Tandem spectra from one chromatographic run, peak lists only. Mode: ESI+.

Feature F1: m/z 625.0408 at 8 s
ions = [(269.9377, 13), (289.9419, 19), (331.9533, 23), (351.9547, 18), (353.9533, 11), (393.9704, 47), (413.9749, 27), (415.9699, 29), (455.9875, 42), (475.9955, 43), (477.9908, 64), (478.9864, 15), (540.0065, 168), (541.0072, 46), (558.0162, 59), (559.0181, 15), (622.0291, 999), (623.0327, 323)]

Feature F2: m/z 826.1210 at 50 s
ions = [(144.0762, 12), (146.0613, 23), (188.0189, 11), (188.0697, 416), (189.0723, 67), (203.0273, 13), (203.0523, 21), (205.0614, 11), (205.0963, 115), (206.1000, 25), (477.9821, 12), (540.0078, 37), (621.8862, 12), (622.0307, 999), (623.0341, 157), (624.0319, 32), (644.0081, 48), (645.0189, 11)]

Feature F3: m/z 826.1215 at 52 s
ions = [(146.0596, 36), (159.0863, 11), (188.0693, 403), (189.0737, 59), (203.0504, 29), (205.0956, 119), (206.1009, 10), (477.9791, 14), (540.0072, 53), (621.8562, 11), (622.0295, 999), (623.0325, 185), (624.0315, 28), (644.0093, 33)]

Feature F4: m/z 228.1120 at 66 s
ions = [(94.0505, 55), (108.0641, 290), (109.0696, 64), (113.9632, 59), (119.0617, 72), (145.0693, 56), (158.0771, 59), (159.0927, 63), (169.0730, 391), (170.0779, 88), (184.0876, 157), (185.0951, 76), (186.1026, 999), (187.0928, 85), (187.1080, 95), (195.0816, 63), (210.1028, 93), (228.1125, 481)]

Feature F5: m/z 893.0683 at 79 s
ions = [(225.0400, 41), (272.0443, 999), (273.0496, 141), (274.0505, 67), (294.0291, 35), (644.0075, 118)]

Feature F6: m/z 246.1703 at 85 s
ions = [(92.0485, 106), (93.0421, 56), (95.0596, 110), (108.0430, 283), (154.1586, 51), (156.0085, 100), (167.0560, 55), (175.0737, 52), (184.0855, 999)]

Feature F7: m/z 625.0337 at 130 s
ions = [(289.9448, 17), (290.9269, 11), (291.9401, 12), (331.9525, 22), (351.9619, 27), (393.9697, 32), (413.9783, 35), (415.9700, 16), (455.9896, 30), (475.9977, 40), (477.9900, 67), (478.9909, 14), (540.0065, 150), (541.0086, 41), (558.0188, 67), (559.0258, 17), (622.0319, 999), (623.0339, 368)]

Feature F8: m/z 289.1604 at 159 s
ions = [(93.0320, 89), (94.0526, 91), (95.0598, 111), (108.0412, 264), (134.0588, 999), (136.0727, 71), (150.0537, 29), (156.0092, 65), (157.0047, 38), (162.0648, 36), (167.0588, 30), (183.0776, 112), (184.0865, 539), (185.0421, 29), (185.0702, 96), (198.0221, 341), (208.0816, 31), (226.0963, 773)]

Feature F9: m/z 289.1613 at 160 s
ions = [(93.0316, 134), (93.0434, 138), (94.0488, 61), (95.0564, 92), (108.0417, 217), (134.0586, 999), (150.0559, 52), (156.0107, 101), (157.0078, 75), (162.0652, 102), (167.0603, 61), (181.0798, 47), (183.0772, 67), (184.0843, 532), (185.0695, 245), (198.0211, 296), (226.0972, 850), (289.1640, 262)]

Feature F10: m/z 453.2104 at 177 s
ions = [(393.2108, 325), (394.1658, 13), (394.2125, 80), (395.2154, 11), (451.1010, 10), (451.2143, 999)]

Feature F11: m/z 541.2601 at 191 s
ions = [(155.0807, 14), (226.0804, 12), (340.3944, 11), (426.1781, 11), (481.2574, 142), (482.2675, 48), (483.2737, 20), (539.1014, 17), (539.1587, 21), (539.2678, 999), (541.2626, 292)]

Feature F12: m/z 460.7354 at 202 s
ions = [(112.0862, 299), (120.0812, 488), (157.1078, 312), (167.1149, 135), (171.0762, 162), (177.1036, 105), (195.1091, 261), (209.1404, 268), (237.1334, 189), (263.1383, 999), (264.1430, 170), (290.1498, 147), (377.1838, 196), (379.2124, 123), (387.2064, 193), (396.2340, 153), (424.2344, 336), (432.2152, 124)]

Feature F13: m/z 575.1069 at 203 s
ions = [(110.0735, 47), (165.0279, 69), (213.0610, 54), (273.0512, 162), (274.0613, 47), (317.1088, 57), (318.1065, 37), (332.0890, 47), (333.0961, 66), (334.1004, 38), (335.1210, 47), (349.0907, 80), (381.0630, 999), (382.0676, 186), (383.0560, 49), (399.0753, 646), (400.0792, 151), (401.0723, 60)]

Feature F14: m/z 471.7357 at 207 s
ions = [(86.0961, 165), (110.0692, 578), (159.0897, 367), (165.0753, 118), (170.0611, 134), (173.1303, 134), (195.0861, 148), (288.1324, 97), (296.1494, 999), (297.1507, 166), (306.1141, 291), (307.1190, 182), (316.1264, 136), (324.1419, 761), (325.1483, 213), (435.1780, 152), (453.1877, 218), (454.1916, 107)]

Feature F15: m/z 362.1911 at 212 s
ions = [(133.0704, 408), (133.0863, 364), (163.0250, 675), (177.1096, 209), (188.0676, 204), (189.0471, 216), (207.0510, 552), (227.1045, 199), (229.0839, 313), (233.0690, 633), (235.0722, 264), (237.0678, 227), (251.0809, 999), (259.0723, 206), (278.1030, 243), (321.1208, 380), (331.1722, 250), (359.6791, 422)]

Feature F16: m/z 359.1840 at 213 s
ions = [(133.0871, 107), (145.0187, 224), (152.0578, 160), (163.0234, 236), (174.0777, 127), (181.0386, 362), (183.0788, 123), (189.0464, 270), (207.0522, 759), (218.0998, 118), (225.0528, 108), (231.0540, 141), (233.0697, 492), (251.0802, 999), (277.0958, 513), (321.1253, 119), (347.1398, 105), (359.1868, 267)]

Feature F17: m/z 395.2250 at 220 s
ions = [(103.0380, 358), (124.0777, 253), (133.0849, 999), (146.0417, 285), (149.0103, 474), (152.0710, 450), (177.1123, 240), (181.0554, 215), (201.1187, 213), (233.0797, 215), (311.0010, 245), (347.1595, 285), (392.1926, 210)]

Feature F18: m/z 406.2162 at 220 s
ions = [(133.0855, 553), (168.0853, 284), (177.1130, 284), (181.0401, 416), (207.0545, 663), (237.1708, 306), (251.0776, 999), (321.1228, 317), (337.2112, 398), (339.2166, 284), (406.2197, 907)]

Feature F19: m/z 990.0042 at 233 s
ions = [(110.0698, 345), (155.0833, 123), (212.0990, 68), (263.1383, 999), (264.1425, 209), (280.1341, 81), (283.1409, 92), (310.1399, 99), (311.1367, 298), (350.1445, 93), (382.1854, 118), (400.1990, 129), (418.2174, 71), (439.1776, 81), (464.2196, 142), (528.2449, 105), (563.2615, 97), (792.3490, 77)]

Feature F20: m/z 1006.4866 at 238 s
ions = [(110.0661, 140), (155.0839, 207), (252.1284, 138), (263.1374, 999), (264.1396, 185), (310.1361, 114), (367.2320, 424), (368.2356, 110), (395.2322, 286), (400.1984, 257), (409.2134, 231), (464.2078, 195), (563.2737, 168), (664.3020, 112), (677.8143, 126), (808.8722, 164), (809.3758, 261), (1006.4849, 402)]

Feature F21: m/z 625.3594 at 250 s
ions = [(331.9536, 22), (344.1699, 19), (351.9574, 16), (393.9695, 36), (413.9785, 22), (415.9719, 25), (455.9876, 27), (468.2513, 46), (475.9953, 31), (477.9888, 55), (478.9940, 15), (540.0057, 154), (541.0085, 38), (558.0157, 48), (593.3311, 34), (594.3367, 14), (622.0286, 999), (623.0323, 353)]

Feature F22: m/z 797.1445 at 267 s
ions = [(273.0498, 19), (317.1029, 20), (332.0896, 14), (333.0970, 16), (335.1125, 21), (349.0924, 16), (381.0641, 505), (382.0669, 101), (383.0644, 27), (399.0746, 999), (400.0775, 214), (401.0740, 58)]

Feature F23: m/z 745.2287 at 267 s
ions = [(241.0976, 60), (255.1139, 236), (256.1151, 54), (273.0475, 30), (283.1068, 584), (284.1089, 123), (315.1327, 651), (316.1380, 96), (317.1063, 22), (333.1000, 22), (335.1148, 33), (347.1552, 36), (381.0638, 513), (382.0646, 114), (383.0632, 35), (399.0741, 999), (400.0793, 214), (401.0744, 66)]

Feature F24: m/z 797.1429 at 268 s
ions = [(273.0501, 23), (317.1031, 21), (332.0891, 16), (333.0966, 17), (335.1125, 23), (349.0927, 20), (381.0639, 542), (382.0672, 114), (383.0638, 29), (399.0745, 999), (400.0775, 217), (401.0746, 55)]

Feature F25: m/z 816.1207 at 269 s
ions = [(317.1045, 73), (333.0948, 82), (349.0908, 83), (381.0606, 675), (389.0530, 81), (399.0745, 999), (400.0785, 173), (401.0769, 95), (403.0435, 160), (411.0448, 84), (421.0554, 649), (422.0609, 118), (437.0204, 87), (447.0580, 76), (455.0295, 488), (456.0311, 174), (473.0445, 164), (474.0412, 89)]

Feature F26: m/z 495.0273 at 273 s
ions = [(110.0469, 425), (119.0139, 131), (165.0278, 195), (229.0594, 124), (256.0504, 71), (257.0541, 128), (273.0425, 84), (277.0942, 65), (331.0806, 113), (333.0958, 144), (349.0982, 63), (351.1067, 168), (365.0716, 85), (365.0956, 77), (397.0587, 999), (398.0545, 297), (415.0670, 152), (416.0746, 144)]

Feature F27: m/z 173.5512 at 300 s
ions = [(110.9752, 68), (115.0527, 999), (128.0603, 183), (128.9855, 84), (129.0666, 138), (141.0687, 303), (142.0765, 196), (143.0469, 105), (146.9918, 82), (152.0591, 181), (153.0712, 80), (154.0766, 183), (155.0841, 116), (158.0708, 875), (165.0061, 68), (169.0613, 136), (170.0715, 470), (171.0806, 156)]

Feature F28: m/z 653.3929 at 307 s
ions = [(126.0897, 40), (134.0948, 52), (165.0946, 19), (168.0948, 24), (176.1070, 50), (194.1148, 40), (217.0332, 13), (218.1164, 25), (234.1117, 28), (236.1274, 999), (237.1303, 150), (293.1839, 21), (299.1459, 19), (361.1230, 15), (361.2126, 161), (362.2154, 23), (595.3275, 15), (651.3954, 24)]

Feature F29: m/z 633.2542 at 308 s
ions = [(162.0558, 87), (191.1159, 85), (205.1035, 106), (255.1131, 378), (283.1046, 389), (284.1107, 87), (285.1343, 113), (299.0976, 90), (299.1386, 999), (300.1412, 201), (301.1197, 636), (302.1281, 109), (315.1305, 239), (316.1123, 91), (352.1308, 95), (411.1597, 83), (443.1540, 139), (633.2542, 379)]

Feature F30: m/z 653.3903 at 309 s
ions = [(126.0904, 34), (134.0953, 27), (168.1024, 21), (176.1064, 49), (191.1047, 15), (194.1178, 45), (218.1186, 33), (236.1271, 999), (237.1321, 150), (361.2119, 125), (362.2115, 18), (470.2554, 11), (651.3812, 11)]

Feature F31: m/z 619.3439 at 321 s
ions = [(148.0735, 93), (202.0824, 492), (289.9430, 70), (315.1673, 700), (316.1703, 152), (327.1681, 212), (331.9522, 110), (351.9602, 92), (393.9709, 167), (413.9744, 121), (415.9712, 129), (455.9881, 181), (475.9926, 218), (477.9892, 367), (540.0054, 999), (541.0091, 73), (558.0169, 293), (619.3514, 87)]

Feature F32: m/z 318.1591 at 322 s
ions = [(106.0654, 86), (120.0792, 68), (126.0901, 79), (138.0861, 98), (162.0952, 85), (180.1005, 999), (181.1043, 80), (194.9455, 61), (206.0478, 142), (207.0580, 55), (218.1125, 54), (224.0619, 389), (239.1147, 59), (240.0496, 65), (242.0694, 568), (244.0752, 75)]

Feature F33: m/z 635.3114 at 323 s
ions = [(190.0887, 81), (205.0971, 110), (255.1144, 195), (286.1311, 128), (299.1380, 999), (300.1426, 132), (317.1111, 89), (327.1242, 90), (331.1337, 115), (349.1449, 190), (351.1449, 67), (367.1563, 343), (427.1467, 107), (429.1631, 109), (456.2071, 88), (510.2212, 83), (633.2529, 194), (635.3106, 99)]

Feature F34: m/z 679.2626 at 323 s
ions = [(115.0360, 205), (136.0759, 184), (187.0788, 170), (188.0726, 331), (189.0718, 160), (205.0959, 164), (233.0916, 173), (269.1296, 250), (291.1028, 158), (297.0830, 116), (297.1247, 256), (301.1512, 279), (315.0999, 464), (315.1312, 319), (329.1133, 545), (329.1483, 999), (330.1504, 275), (457.1717, 195)]

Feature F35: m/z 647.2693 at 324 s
ions = [(190.0861, 151), (205.0934, 74), (271.1360, 128), (284.1164, 52), (299.1378, 999), (300.1414, 276), (301.1199, 85), (303.1400, 51), (309.1183, 52), (313.1390, 53), (313.1638, 54), (327.1363, 128), (328.1371, 52), (359.1621, 128), (441.1680, 177), (442.1745, 66), (443.1695, 50), (459.1722, 46)]

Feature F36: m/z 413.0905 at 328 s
ions = [(94.0524, 104), (119.0110, 283), (147.0186, 129), (151.0384, 219), (165.0279, 189), (179.0437, 513), (213.0656, 319), (223.0485, 120), (257.0554, 378), (273.0502, 439), (287.0702, 101), (315.0848, 114), (317.1029, 144), (333.0946, 127), (349.0927, 126), (381.0645, 999), (382.0694, 174), (413.0910, 100)]

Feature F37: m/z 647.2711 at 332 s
ions = [(190.0778, 77), (205.0947, 74), (246.9798, 54), (255.1147, 137), (267.1149, 60), (287.1406, 62), (299.1382, 427), (300.1391, 97), (301.1220, 93), (313.1534, 999), (314.1540, 144), (315.1375, 135), (316.1391, 75), (317.1147, 97), (341.1488, 70), (441.1618, 105), (443.1835, 138), (647.2667, 175)]

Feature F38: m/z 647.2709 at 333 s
ions = [(190.0869, 139), (205.0974, 127), (255.1107, 58), (271.1395, 61), (286.1293, 71), (299.1379, 999), (300.1390, 177), (301.1204, 96), (301.1499, 80), (313.1547, 270), (315.1297, 65), (327.1319, 137), (329.1513, 112), (331.1272, 72), (441.1618, 142), (443.1801, 114), (515.2244, 72), (647.2712, 273)]

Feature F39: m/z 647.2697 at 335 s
ions = [(190.0849, 74), (205.0961, 75), (255.1112, 92), (271.1069, 39), (271.1444, 40), (285.1225, 42), (286.1302, 53), (299.1379, 999), (300.1416, 192), (301.1172, 100), (326.1240, 36), (327.1322, 93), (329.1478, 43), (413.1700, 51), (441.1649, 129), (442.1688, 37), (443.1806, 104), (647.2706, 231)]

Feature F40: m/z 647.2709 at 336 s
ions = [(190.0851, 55), (205.0960, 58), (255.1124, 109), (271.1070, 42), (285.1219, 36), (286.1302, 61), (299.1381, 999), (300.1422, 209), (301.1174, 92), (313.1547, 42), (326.1253, 32), (327.1340, 92), (329.1489, 46), (413.1711, 41), (441.1658, 125), (442.1678, 34), (443.1807, 105), (647.2714, 192)]

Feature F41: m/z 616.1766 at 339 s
ions = [(180.1028, 25), (225.1018, 32), (239.1167, 44), (253.1346, 25), (255.1155, 45), (285.1234, 84), (299.1313, 27), (301.1176, 25), (303.1361, 28), (313.1086, 51), (313.1541, 999), (314.1609, 326), (315.1696, 90), (493.2066, 23), (557.1647, 113), (558.1584, 46), (614.1949, 21), (616.1749, 249)]

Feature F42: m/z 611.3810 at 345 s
ions = [(147.1190, 32), (180.1008, 517), (181.1054, 85), (194.1177, 999), (195.1193, 168), (255.2081, 390), (256.2146, 112), (273.2190, 84), (274.2241, 27), (285.1219, 43), (297.1275, 26), (300.1379, 27), (301.1617, 40), (305.1844, 29), (311.1395, 76), (313.1504, 40), (449.2610, 27), (450.2569, 38)]

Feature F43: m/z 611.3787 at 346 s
ions = [(145.1009, 34), (147.1146, 36), (180.1022, 690), (181.0915, 37), (194.1170, 999), (195.1136, 92), (227.1154, 34), (239.1127, 35), (255.0887, 37), (255.2088, 332), (256.2131, 72), (273.2198, 84), (299.1353, 48), (311.1353, 71), (314.1687, 37), (449.2506, 52), (511.2760, 34), (608.1552, 33)]

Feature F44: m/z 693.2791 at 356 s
ions = [(109.0628, 57), (115.0374, 95), (172.0755, 69), (187.0881, 56), (188.0684, 190), (227.1192, 75), (233.0912, 168), (255.1067, 105), (269.0927, 61), (269.1219, 96), (286.1387, 83), (297.1208, 143), (301.1560, 213), (329.1115, 662), (329.1459, 999), (330.1172, 221), (330.1506, 141), (347.1210, 62)]

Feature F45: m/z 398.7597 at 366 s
ions = [(119.0105, 93), (149.0592, 59), (163.0135, 118), (184.0719, 250), (198.9605, 57), (213.0630, 112), (257.0529, 79), (273.0597, 66), (313.1676, 59), (313.2079, 113), (319.1942, 181), (331.1752, 59), (331.2116, 188), (337.2039, 999), (338.2087, 176), (339.2198, 80), (355.2171, 69), (381.0646, 120)]

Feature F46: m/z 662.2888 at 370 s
ions = [(190.0861, 55), (205.0970, 78), (255.1116, 130), (283.1066, 43), (285.1584, 42), (299.1371, 69), (300.1443, 51), (313.1535, 999), (314.1581, 229), (315.1345, 86), (329.1507, 36), (340.1418, 37), (341.1478, 86), (427.1855, 41), (455.1804, 140), (456.1846, 40), (457.1975, 100), (662.2894, 106)]

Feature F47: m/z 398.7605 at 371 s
ions = [(115.9571, 57), (157.0769, 57), (163.0158, 172), (165.0326, 105), (184.0708, 114), (213.0629, 145), (273.0490, 61), (313.2124, 110), (319.1931, 340), (331.2137, 102), (337.1569, 57), (337.2042, 999), (338.1992, 152), (339.2163, 83), (357.2207, 58), (360.2125, 68), (379.3132, 59), (381.0627, 260)]

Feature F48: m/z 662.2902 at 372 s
ions = [(190.0854, 59), (205.0956, 55), (255.1134, 152), (283.1080, 43), (299.1366, 42), (300.1453, 70), (301.1526, 37), (313.1539, 999), (314.1577, 240), (315.1340, 78), (329.1486, 40), (340.1415, 38), (341.1490, 113), (427.1850, 47), (455.1812, 124), (456.1848, 36), (457.1966, 98), (662.2894, 92)]

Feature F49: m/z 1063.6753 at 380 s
ions = [(104.1062, 216), (184.0730, 448), (185.0767, 24), (483.2488, 27), (502.3309, 55), (503.3338, 17), (520.3408, 999), (521.3444, 265), (522.3477, 43), (526.3306, 45), (527.3337, 14), (534.3561, 15), (542.3234, 65), (543.3270, 21), (544.3408, 963), (545.3443, 276), (546.3471, 48), (1063.6760, 239)]

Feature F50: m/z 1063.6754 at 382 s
ions = [(104.1061, 330), (184.0729, 510), (185.0762, 24), (483.2488, 155), (484.2493, 45), (502.3311, 59), (520.3406, 999), (521.3438, 256), (522.3477, 41), (526.3320, 60), (534.3541, 20), (542.3233, 315), (543.3265, 115), (544.3403, 899), (545.3445, 245), (546.3453, 54), (1061.6581, 31), (1063.6761, 126)]

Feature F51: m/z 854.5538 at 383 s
ions = [(86.0960, 22), (104.1062, 361), (105.1096, 31), (146.9811, 52), (184.0741, 15), (337.2770, 23), (439.2230, 11), (483.2486, 918), (484.2512, 211), (485.2577, 43), (542.3215, 999), (543.3260, 253), (544.3305, 47)]

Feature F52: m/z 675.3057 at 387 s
ions = [(104.1042, 140), (184.0694, 114), (190.0887, 108), (205.0946, 103), (255.1117, 250), (298.1388, 96), (301.1545, 129), (313.1575, 999), (313.2833, 145), (314.1602, 276), (327.1725, 926), (328.1706, 104), (329.1462, 121), (355.1613, 99), (441.2093, 112), (469.2032, 207), (471.2122, 235), (675.3095, 394)]

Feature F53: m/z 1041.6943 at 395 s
ions = [(104.1065, 230), (184.0735, 508), (185.0778, 32), (258.1113, 19), (478.3309, 67), (479.3347, 12), (496.3421, 999), (497.3459, 268), (498.3478, 41), (510.3611, 15), (518.3245, 28), (528.3479, 51), (529.3530, 13), (546.3580, 924), (547.3616, 276), (548.3650, 46), (560.3687, 15), (1041.6947, 162)]

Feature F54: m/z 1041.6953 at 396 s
ions = [(86.0977, 31), (104.1060, 274), (184.0733, 753), (185.0773, 56), (459.2505, 78), (478.3304, 47), (496.3434, 999), (497.3426, 247), (498.3512, 64), (518.3228, 125), (519.3270, 54), (522.3610, 54), (528.3481, 63), (544.3434, 99), (546.3575, 980), (547.3644, 209), (548.3675, 52), (1041.6957, 133)]

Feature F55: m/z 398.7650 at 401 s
ions = [(86.0995, 29), (125.0012, 100), (162.9473, 28), (163.0166, 225), (165.0118, 29), (184.0725, 232), (198.9603, 30), (216.9800, 52), (313.2031, 51), (319.1938, 227), (320.1981, 37), (321.2106, 29), (331.2163, 128), (332.2215, 44), (337.2058, 999), (338.2117, 159), (339.2177, 87), (355.2206, 82)]

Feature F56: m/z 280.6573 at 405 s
ions = [(104.1066, 487), (112.9921, 152), (125.0000, 293), (130.9998, 99), (136.9313, 237), (149.0134, 106), (154.9424, 108), (162.9482, 198), (172.9515, 241), (180.9589, 125), (184.0748, 999), (190.9644, 596), (192.9577, 103), (198.9693, 300), (210.9696, 155), (214.9640, 121), (216.9787, 531), (228.9786, 158)]

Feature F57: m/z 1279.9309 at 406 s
ions = [(104.1066, 61), (184.0741, 999), (185.0775, 51), (186.0776, 13), (504.3428, 18), (522.2701, 18), (522.3614, 424), (523.3613, 102), (524.3651, 12), (758.4653, 14), (758.5768, 248), (759.5811, 113), (760.5859, 53), (761.5844, 14), (780.5570, 21), (781.5663, 10), (1279.9391, 58)]

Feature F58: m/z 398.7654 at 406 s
ions = [(86.0941, 77), (124.9988, 141), (163.0171, 196), (181.0240, 33), (184.0744, 124), (198.9685, 48), (255.1000, 33), (295.1913, 40), (313.2077, 77), (319.1966, 278), (331.2189, 236), (332.2293, 44), (337.2073, 999), (338.2104, 102), (339.2228, 115), (355.2200, 62), (356.2179, 47), (381.0629, 48)]

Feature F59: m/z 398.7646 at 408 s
ions = [(86.0969, 121), (124.9987, 114), (127.0076, 40), (163.0149, 315), (181.0236, 132), (184.0739, 119), (216.9799, 87), (239.0944, 47), (283.2636, 46), (313.2096, 90), (319.1964, 295), (320.2037, 49), (331.2209, 120), (337.2060, 999), (338.2150, 177), (339.2170, 66), (355.2140, 63), (381.0644, 69)]

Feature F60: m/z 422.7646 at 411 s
ions = [(85.0249, 100), (86.0979, 184), (144.1002, 71), (163.0153, 152), (181.0307, 106), (184.0737, 190), (197.0557, 63), (216.9834, 83), (227.0650, 63), (313.2102, 63), (331.2097, 97), (339.2232, 122), (343.1955, 223), (367.1939, 999), (367.2909, 73), (368.2005, 240), (385.2029, 82), (419.2567, 68)]

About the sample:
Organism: Homo sapiens
Acquired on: maXis
Material: plasma
Dataset: S aureus infection biomarkers
MassIVE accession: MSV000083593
